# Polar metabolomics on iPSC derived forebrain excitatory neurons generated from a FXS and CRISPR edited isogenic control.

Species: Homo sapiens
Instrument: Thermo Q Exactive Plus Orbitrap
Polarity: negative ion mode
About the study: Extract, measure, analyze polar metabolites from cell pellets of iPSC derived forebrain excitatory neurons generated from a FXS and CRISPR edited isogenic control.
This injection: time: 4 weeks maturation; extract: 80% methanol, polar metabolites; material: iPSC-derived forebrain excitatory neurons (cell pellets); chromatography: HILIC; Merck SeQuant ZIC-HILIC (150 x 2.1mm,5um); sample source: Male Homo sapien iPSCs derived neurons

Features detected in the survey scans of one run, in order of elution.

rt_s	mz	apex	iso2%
424	146.045	7.1e4	-
424	227.068	7.0e4	-
424	119.035	7.0e4	-
424	84.019	7.0e4	-
424	190.061	6.9e4	-
424	117.045	6.6e4	-
424	174.041	6.6e4	-
424	79.029	6.6e4	-
424	215.056	6.5e4	-
424	97.003	6.5e4	-
424	218.068	6.5e4	-
424	108.032	6.3e4	-
424	94.040	6.3e4	-
424	115.014	6.1e4	-
424	219.088	6.1e4	-
424	217.084	6.1e4	-
424	149.035	5.8e4	-
424	206.068	5.8e4	-
424	181.051	5.6e4	-
424	215.068	5.5e4	-
424	211.097	5.5e4	-
424	197.057	5.5e4	-
424	158.054	5.3e4	-
424	192.077	5.2e4	-
424	164.065	5.2e4	-
424	240.100	5.1e4	-
424	147.055	4.9e4	-
424	141.066	4.8e4	-
424	189.041	4.8e4	-
424	231.100	4.8e4	-
424	160.070	4.5e4	-
424	96.044	4.3e4	-
424	265.121	4.2e4	-
424	242.068	4.2e4	-
424	214.109	4.1e4	-
424	256.120	3.9e4	-
424	170.071	3.9e4	-
424	253.121	3.9e4	-
424	136.014	3.8e4	-
424	152.082	3.6e4	-
